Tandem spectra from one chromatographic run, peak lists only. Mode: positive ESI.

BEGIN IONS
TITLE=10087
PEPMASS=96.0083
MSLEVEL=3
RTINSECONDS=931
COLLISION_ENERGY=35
51.1912 88
57.1900 100
END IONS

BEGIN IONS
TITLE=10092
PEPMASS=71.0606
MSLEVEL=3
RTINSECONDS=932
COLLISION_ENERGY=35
55.0291 45
62.9987 40
71.0605 100
END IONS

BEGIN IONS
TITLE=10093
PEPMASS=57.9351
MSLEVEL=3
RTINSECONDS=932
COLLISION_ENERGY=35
50.5799 33
52.4317 38
53.2592 41
53.5446 37
55.2438 38
55.4957 30
57.9350 100
END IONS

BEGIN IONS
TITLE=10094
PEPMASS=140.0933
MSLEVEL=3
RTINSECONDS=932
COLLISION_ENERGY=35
53.4318 59
55.0367 73
64.8054 65
102.5795 64
106.2970 64
140.0937 100
END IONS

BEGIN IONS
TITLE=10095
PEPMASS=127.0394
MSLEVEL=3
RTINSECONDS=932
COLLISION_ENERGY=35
60.5478 25
127.0396 100
END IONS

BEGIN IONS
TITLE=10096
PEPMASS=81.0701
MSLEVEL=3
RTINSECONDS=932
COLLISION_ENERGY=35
51.0206 100
53.1136 91
59.3446 100
69.3804 85
END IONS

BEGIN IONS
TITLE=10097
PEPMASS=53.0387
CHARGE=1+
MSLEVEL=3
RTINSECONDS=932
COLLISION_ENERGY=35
51.0161 100
51.0237 75
END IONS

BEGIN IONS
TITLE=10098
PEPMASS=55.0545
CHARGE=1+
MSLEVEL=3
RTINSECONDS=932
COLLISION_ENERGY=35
55.1808 100
END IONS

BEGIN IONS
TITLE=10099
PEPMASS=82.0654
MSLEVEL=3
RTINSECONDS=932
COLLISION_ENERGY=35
51.7778 55
52.8543 58
55.0552 57
55.8262 58
56.5224 56
56.7428 61
58.2642 71
58.9979 54
59.5977 60
61.4254 62
62.8033 61
66.6602 61
67.5234 62
68.2981 66
74.5019 56
75.3078 100
78.3249 68
78.8995 67
79.0728 74
79.3445 64
END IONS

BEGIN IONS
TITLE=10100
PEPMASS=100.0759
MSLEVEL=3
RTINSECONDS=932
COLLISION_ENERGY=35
52.2752 92
52.2811 79
52.4582 98
53.1626 74
58.7103 74
59.7705 81
66.1221 78
67.2969 72
68.3365 71
75.2917 100
75.7400 90
76.1944 81
83.4245 77
83.4902 78
85.6123 86
86.9275 83
87.0939 84
97.4263 79
END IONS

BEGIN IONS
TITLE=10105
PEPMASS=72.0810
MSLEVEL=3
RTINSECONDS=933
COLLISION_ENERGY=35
55.0546 30
57.0578 60
72.0813 100
END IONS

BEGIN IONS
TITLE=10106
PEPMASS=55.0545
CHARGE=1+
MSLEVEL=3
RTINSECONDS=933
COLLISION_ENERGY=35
51.2138 93
52.5119 100
END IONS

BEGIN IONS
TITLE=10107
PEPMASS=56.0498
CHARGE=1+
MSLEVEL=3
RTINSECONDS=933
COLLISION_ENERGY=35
53.4641 82
54.0274 100
END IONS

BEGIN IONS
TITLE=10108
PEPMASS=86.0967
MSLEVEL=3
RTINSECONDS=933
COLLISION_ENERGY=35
64.3673 99
65.9229 100
END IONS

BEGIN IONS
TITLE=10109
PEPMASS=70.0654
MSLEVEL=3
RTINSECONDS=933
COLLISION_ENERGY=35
50.5611 8
57.1759 10
70.0654 100
END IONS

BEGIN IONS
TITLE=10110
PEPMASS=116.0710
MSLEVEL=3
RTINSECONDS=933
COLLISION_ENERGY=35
50.1533 100
68.3424 91
73.6061 100
77.8416 88
82.0738 93
100.1393 94
END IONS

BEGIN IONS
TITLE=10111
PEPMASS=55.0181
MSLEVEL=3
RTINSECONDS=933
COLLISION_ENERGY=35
50.7334 100
52.6957 100
52.9331 100
END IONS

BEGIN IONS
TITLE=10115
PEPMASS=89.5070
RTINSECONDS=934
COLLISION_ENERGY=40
55.1228 30
71.9408 47
72.0811 84
72.9374 100
84.5652 30
END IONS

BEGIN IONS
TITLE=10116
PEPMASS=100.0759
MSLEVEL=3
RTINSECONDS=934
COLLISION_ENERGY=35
56.0498 32
100.0762 100
END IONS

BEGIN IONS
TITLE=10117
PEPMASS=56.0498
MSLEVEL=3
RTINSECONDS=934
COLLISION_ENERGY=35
50.3121 90
54.1459 90
56.0493 100
END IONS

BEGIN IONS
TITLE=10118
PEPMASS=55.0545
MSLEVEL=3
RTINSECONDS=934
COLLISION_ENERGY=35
50.4795 100
END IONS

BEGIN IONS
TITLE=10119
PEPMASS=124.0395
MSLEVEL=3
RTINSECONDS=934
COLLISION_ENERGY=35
60.9739 9
78.0340 28
79.4333 10
80.0501 46
83.0608 17
100.9551 11
124.0395 100
END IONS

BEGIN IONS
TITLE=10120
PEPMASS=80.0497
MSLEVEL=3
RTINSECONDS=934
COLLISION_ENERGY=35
53.0389 19
80.0497 100
END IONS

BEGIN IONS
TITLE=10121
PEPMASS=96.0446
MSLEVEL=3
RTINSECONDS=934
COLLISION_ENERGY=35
76.1315 8
78.0338 18
96.0446 100
END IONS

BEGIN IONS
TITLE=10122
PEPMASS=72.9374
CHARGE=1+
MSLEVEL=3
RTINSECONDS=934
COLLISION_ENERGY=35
51.1955 62
51.2801 76
52.4866 66
54.2198 75
54.5019 73
55.3750 68
58.8146 62
59.3121 76
59.5959 64
60.3383 74
61.0864 63
61.3302 67
61.7420 77
65.2129 62
65.9241 66
66.6953 62
67.8876 64
67.9248 72
69.7005 100
END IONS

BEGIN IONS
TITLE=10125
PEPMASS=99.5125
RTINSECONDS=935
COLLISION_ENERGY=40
51.4563 100
52.3860 92
53.4774 91
63.4400 90
68.1150 92
70.5658 85
83.3538 94
END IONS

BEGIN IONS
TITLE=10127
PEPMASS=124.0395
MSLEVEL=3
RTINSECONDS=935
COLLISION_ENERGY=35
54.0355 10
69.6089 11
78.0342 33
80.0504 51
124.0398 100
END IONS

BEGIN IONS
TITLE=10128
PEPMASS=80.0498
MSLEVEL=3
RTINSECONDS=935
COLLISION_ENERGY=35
53.0390 20
57.4575 5
80.0497 100
END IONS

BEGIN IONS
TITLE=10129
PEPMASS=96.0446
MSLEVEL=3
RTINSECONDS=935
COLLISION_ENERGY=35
78.0341 23
93.3509 10
96.0443 100
END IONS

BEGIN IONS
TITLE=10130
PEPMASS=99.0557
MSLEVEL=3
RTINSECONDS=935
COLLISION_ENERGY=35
51.2254 80
53.9014 86
56.9383 66
58.6464 75
60.5844 76
64.2958 88
67.3222 83
68.8451 83
69.2402 75
69.3381 73
70.3953 74
70.4391 80
71.9757 77
73.4591 72
78.6342 89
79.9341 70
81.3234 81
86.4637 70
91.4748 77
92.8588 100
95.0147 68
END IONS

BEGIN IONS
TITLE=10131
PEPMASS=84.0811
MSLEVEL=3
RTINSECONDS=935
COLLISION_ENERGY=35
55.0545 10
56.0497 52
67.0550 6
68.0511 5
72.1885 4
82.0658 5
84.0809 100
END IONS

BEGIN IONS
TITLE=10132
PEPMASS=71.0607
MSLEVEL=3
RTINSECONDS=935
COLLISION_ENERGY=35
55.0292 49
56.0374 60
71.0606 100
END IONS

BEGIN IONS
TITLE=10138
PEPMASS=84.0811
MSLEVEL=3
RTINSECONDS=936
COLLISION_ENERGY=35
52.6560 70
52.7019 71
54.0131 100
54.0561 73
57.3483 75
60.4848 65
62.0060 70
62.1749 68
63.3226 68
65.9933 65
71.8888 63
72.1441 78
73.0393 77
74.0159 64
74.8983 67
80.4233 80
81.3566 59
84.0821 71
END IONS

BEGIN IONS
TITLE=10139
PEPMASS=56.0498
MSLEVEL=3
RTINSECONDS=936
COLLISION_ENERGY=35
50.0057 75
50.0372 87
50.6887 81
50.8349 74
51.1759 100
52.3253 81
54.4665 75
END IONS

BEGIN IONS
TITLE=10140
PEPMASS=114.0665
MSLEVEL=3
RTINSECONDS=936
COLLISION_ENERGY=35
52.2129 92
52.9200 87
53.8611 91
54.8526 90
57.0399 100
58.7740 78
61.9664 80
62.5179 76
64.7600 85
68.8498 78
70.4610 100
72.6614 81
78.3156 82
81.9001 94
82.5414 85
83.4350 86
84.5382 81
89.0005 74
89.4738 87
91.9999 96
95.4898 83
95.6081 76
END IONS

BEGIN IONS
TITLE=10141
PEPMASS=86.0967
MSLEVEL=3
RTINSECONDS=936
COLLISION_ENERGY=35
51.0677 36
86.0966 100
END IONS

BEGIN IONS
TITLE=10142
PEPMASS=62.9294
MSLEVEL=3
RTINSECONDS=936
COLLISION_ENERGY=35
50.6982 29
50.9224 29
51.7100 27
55.8238 27
58.1547 25
58.4184 30
59.0412 34
60.0933 30
60.9721 31
62.9294 100
END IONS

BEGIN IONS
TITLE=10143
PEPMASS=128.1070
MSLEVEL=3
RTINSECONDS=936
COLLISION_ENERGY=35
50.5089 80
51.9035 88
52.0398 77
52.8666 88
53.1716 81
53.4329 79
56.4148 98
60.9250 84
63.1694 81
65.7768 91
66.0625 79
81.5474 84
81.6186 80
84.9214 100
85.4877 80
86.8221 95
87.5683 93
96.7810 80
100.2755 82
100.9635 98
105.2266 96
115.7072 78
END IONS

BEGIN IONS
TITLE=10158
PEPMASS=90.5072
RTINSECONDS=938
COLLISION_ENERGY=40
57.9350 100
72.0811 33
74.9375 9
END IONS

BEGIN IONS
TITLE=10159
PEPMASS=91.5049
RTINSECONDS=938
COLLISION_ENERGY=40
57.9352 45
59.9305 100
66.8903 36
END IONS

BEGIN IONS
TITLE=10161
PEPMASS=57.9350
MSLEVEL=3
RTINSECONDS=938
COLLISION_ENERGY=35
51.3555 100
53.2652 99
55.7156 80
55.9453 98
END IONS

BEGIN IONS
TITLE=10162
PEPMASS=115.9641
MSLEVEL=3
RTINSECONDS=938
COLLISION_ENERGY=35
65.2544 82
78.7588 100
END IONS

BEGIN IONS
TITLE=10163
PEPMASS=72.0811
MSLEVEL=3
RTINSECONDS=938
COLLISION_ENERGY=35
61.9064 100
65.3499 97
END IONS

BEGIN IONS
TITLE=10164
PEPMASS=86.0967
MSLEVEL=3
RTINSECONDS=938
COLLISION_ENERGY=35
52.7054 86
54.2974 100
55.8927 86
56.8353 91
57.8945 92
59.6424 92
61.6456 97
65.3599 97
66.5154 88
70.5172 83
77.2677 94
83.2465 89
END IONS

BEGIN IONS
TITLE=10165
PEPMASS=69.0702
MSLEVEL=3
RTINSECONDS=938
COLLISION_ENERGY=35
55.3404 100
62.2152 98
END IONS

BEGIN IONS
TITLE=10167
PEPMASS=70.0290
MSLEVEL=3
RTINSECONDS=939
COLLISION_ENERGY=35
52.7884 56
55.0098 64
55.6247 71
60.2890 82
61.7995 72
62.5285 71
63.1663 68
67.1204 75
70.0283 100
END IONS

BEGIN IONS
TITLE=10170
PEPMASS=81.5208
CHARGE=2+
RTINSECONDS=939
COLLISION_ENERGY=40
53.0390 24
54.0343 18
56.9650 100
57.2220 12
58.5049 35
67.5103 12
79.0546 28
89.5194 12
END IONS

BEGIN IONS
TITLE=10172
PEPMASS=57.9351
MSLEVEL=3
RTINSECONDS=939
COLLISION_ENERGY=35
52.4150 39
52.6613 42
52.9647 51
53.3846 44
55.0231 46
56.3208 50
57.9352 100
END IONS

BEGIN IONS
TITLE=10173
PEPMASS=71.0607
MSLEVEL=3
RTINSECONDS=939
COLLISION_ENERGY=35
55.0293 55
56.0371 69
71.0609 100
END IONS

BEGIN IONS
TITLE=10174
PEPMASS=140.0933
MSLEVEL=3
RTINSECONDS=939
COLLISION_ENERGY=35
71.0596 100
END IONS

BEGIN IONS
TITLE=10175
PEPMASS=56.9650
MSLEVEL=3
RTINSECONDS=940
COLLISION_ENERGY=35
50.1127 100
50.2064 92
51.0731 76
52.0633 95
53.8372 79
56.9655 94
END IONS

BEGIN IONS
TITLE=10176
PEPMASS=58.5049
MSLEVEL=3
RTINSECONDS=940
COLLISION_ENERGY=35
52.6702 97
56.3756 100
56.8222 100
END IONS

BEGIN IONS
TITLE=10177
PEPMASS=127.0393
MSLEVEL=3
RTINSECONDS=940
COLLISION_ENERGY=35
52.5805 39
82.8096 31
110.1175 35
127.0393 100
END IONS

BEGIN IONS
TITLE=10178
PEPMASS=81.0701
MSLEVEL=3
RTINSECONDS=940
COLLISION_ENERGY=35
54.7328 87
56.2500 77
56.2903 79
60.3445 92
63.7681 100
64.1387 78
66.1096 71
70.0082 80
74.6422 83
76.8254 84
77.4498 85
78.8208 65
END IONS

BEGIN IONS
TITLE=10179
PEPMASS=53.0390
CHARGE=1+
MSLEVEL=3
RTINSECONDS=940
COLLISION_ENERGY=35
50.4054 100
50.5977 92
51.0395 96
END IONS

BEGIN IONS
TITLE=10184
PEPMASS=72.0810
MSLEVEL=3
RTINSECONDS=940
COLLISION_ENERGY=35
55.0545 57
57.0579 59
63.6832 27
72.0810 100
END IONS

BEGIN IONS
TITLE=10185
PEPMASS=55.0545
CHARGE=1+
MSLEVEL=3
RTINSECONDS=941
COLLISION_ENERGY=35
51.0636 83
51.0914 90
51.2027 72
51.5630 100
52.3843 92
52.7063 81
END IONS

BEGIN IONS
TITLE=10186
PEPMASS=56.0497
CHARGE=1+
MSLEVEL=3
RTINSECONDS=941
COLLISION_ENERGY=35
52.4801 100
52.5878 82
52.9059 99
END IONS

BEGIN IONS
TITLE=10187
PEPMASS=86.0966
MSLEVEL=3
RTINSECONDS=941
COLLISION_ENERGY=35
50.5750 88
51.6427 83
53.9988 100
56.7615 83
57.4553 85
57.4991 90
58.0283 88
58.8998 79
59.4313 83
59.6461 88
63.6854 90
64.9582 89
65.6890 93
67.3599 86
71.8136 89
74.8334 100
74.8694 95
75.1584 92
76.8718 88
END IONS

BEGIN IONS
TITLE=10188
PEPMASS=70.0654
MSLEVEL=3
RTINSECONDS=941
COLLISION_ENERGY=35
50.9004 5
51.1623 6
52.7533 6
53.0805 5
53.8951 5
54.0293 6
54.4688 5
55.3910 5
57.2308 6
57.9279 7
58.5335 6
58.8941 5
60.7179 6
63.4539 5
65.5230 6
70.0653 100
END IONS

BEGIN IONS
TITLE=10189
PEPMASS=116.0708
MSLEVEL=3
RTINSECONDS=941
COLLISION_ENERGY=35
50.3087 82
51.2376 81
51.9774 75
52.3348 83
60.3461 80
61.9218 90
62.9410 91
63.2135 75
66.7808 75
70.1050 100
73.3521 97
81.1024 74
96.9033 87
97.2241 78
102.8218 78
104.2719 86
107.5476 73
108.3640 94
108.3814 75
108.4004 77
END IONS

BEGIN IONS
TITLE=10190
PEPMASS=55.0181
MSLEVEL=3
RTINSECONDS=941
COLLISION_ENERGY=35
52.7743 100
END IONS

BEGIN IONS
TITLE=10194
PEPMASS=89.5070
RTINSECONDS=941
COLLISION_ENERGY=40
51.0854 41
51.1631 42
71.9405 81
72.0811 93
72.9374 100
78.3851 45
END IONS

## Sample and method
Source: Homo sapiens
Mass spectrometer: Thermo Fusion Tribrid Orbitrap
Material: feces
Extract: 80% methanol with 0.1% formic acid
Run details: chromatography: Reversed phase; BEH C18 column (2.1 × 100 mm, 1.7 µm particle size; ); treatment: defined diet
Study: Global profiling for human feces
